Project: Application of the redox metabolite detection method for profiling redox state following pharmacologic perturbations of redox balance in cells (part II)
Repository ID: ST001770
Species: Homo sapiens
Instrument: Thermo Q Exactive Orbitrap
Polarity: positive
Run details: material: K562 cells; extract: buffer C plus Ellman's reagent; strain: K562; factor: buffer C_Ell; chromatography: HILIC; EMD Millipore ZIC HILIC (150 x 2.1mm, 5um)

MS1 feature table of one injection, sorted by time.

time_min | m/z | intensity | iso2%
8.34 | 318.985 | 7.0e5 | -
8.34 | 318.989 | 5.0e5 | -
8.34 | 90.055 | 4.7e5 | -
8.34 | 120.011 | 3.6e5 | -
8.34 | 260.160 | 2.5e5 | -
8.34 | 319.030 | 2.4e5 | -
8.34 | 344.993 | 1.9e5 | -
8.34 | 322.996 | 1.7e5 | -
8.34 | 301.978 | 1.4e5 | -
8.34 | 189.087 | 1.3e5 | -
8.34 | 101.107 | 1.1e5 | -
8.34 | 79.750 | 1.1e5 | -
8.34 | 531.052 | 1.0e5 | -
8.34 | 131.118 | 9.1e4 | -
8.34 | 976.968 | 8.6e4 | -
8.37 | 680.966 | 1.2e6 | 20
8.37 | 339.263 | 8.4e5 | -
8.37 | 190.107 | 8.3e5 | -
8.37 | 241.129 | 7.1e5 | -
8.37 | 254.069 | 5.4e5 | -
8.37 | 264.107 | 4.6e5 | -
8.37 | 106.086 | 3.0e5 | -
8.37 | 210.089 | 2.6e5 | -
8.37 | 235.092 | 2.5e5 | -
8.37 | 526.042 | 1.8e5 | -
8.37 | 248.136 | 1.7e5 | -
8.37 | 319.158 | 1.2e5 | -
8.37 | 102.091 | 1.0e5 | -
8.37 | 178.123 | 9.1e4 | -
8.37 | 358.233 | 8.5e4 | -
8.37 | 537.165 | 7.9e4 | -
8.37 | 704.943 | 7.0e4 | -
8.37 | 168.965 | 6.1e4 | -
8.41 | 174.087 | 1.2e6 | -
8.41 | 284.196 | 6.0e5 | -
8.41 | 552.075 | 2.8e5 | -
8.41 | 474.255 | 2.6e5 | -
8.41 | 129.066 | 2.2e5 | -
8.41 | 177.095 | 2.1e5 | -
8.41 | 236.112 | 2.1e5 | -
8.41 | 391.128 | 1.7e5 | -
8.41 | 521.013 | 1.2e5 | -
8.41 | 207.097 | 1.1e5 | -
8.41 | 120.056 | 6.9e4 | -
8.44 | 237.108 | 1.2e6 | -
8.44 | 364.062 | 1.2e6 | -
8.44 | 253.102 | 1.0e6 | -
8.44 | 228.144 | 9.3e5 | -
8.44 | 286.139 | 8.6e5 | -
8.44 | 136.062 | 3.0e5 | -
8.44 | 192.086 | 2.9e5 | -
8.44 | 252.144 | 2.5e5 | -
8.44 | 147.076 | 2.4e5 | -
8.44 | 383.399 | 2.1e5 | -
8.44 | 313.175 | 1.9e5 | -
8.44 | 171.138 | 1.9e5 | -
8.44 | 260.171 | 1.5e5 | -
8.44 | 308.121 | 1.5e5 | -
8.44 | 83.049 | 1.3e5 | -
8.44 | 634.742 | 9.7e4 | -
8.48 | 233.063 | 1.1e6 | -
8.48 | 230.027 | 1.1e6 | -
8.48 | 362.968 | 1.1e6 | -
8.48 | 129.054 | 1.0e6 | -
8.48 | 146.081 | 1.0e6 | -
8.48 | 563.110 | 7.6e5 | -
8.48 | 147.065 | 6.8e5 | -
8.48 | 231.097 | 6.3e5 | -
8.48 | 238.092 | 6.2e5 | -
8.48 | 210.097 | 6.1e5 | -
8.48 | 337.160 | 6.0e5 | -
8.48 | 255.118 | 5.9e5 | -
8.48 | 219.097 | 5.7e5 | -
8.48 | 192.065 | 5.3e5 | -
8.48 | 148.060 | 4.8e5 | -
8.48 | 351.158 | 4.6e5 | -
8.48 | 111.044 | 4.3e5 | -
8.48 | 167.034 | 4.0e5 | -
8.48 | 625.737 | 4.0e5 | -
8.48 | 159.051 | 3.7e5 | -
8.48 | 702.948 | 3.6e5 | -
8.48 | 346.124 | 3.6e5 | -
8.48 | 230.113 | 3.4e5 | -
8.48 | 215.016 | 3.4e5 | -
8.48 | 286.149 | 3.4e5 | -
8.48 | 202.034 | 3.3e5 | -
8.48 | 200.113 | 3.2e5 | -
8.48 | 228.107 | 2.7e5 | -
8.48 | 330.058 | 2.6e5 | -
8.48 | 226.180 | 2.5e5 | -
8.48 | 181.033 | 2.4e5 | -
8.48 | 294.117 | 2.3e5 | -
8.48 | 349.099 | 2.2e5 | -
8.48 | 221.042 | 2.0e5 | -
8.48 | 378.942 | 1.8e5 | -
8.48 | 382.121 | 1.6e5 | -
8.48 | 204.098 | 1.5e5 | -
8.48 | 294.054 | 1.4e5 | -
8.48 | 139.050 | 1.4e5 | -
8.48 | 786.598 | 9.6e4 | -
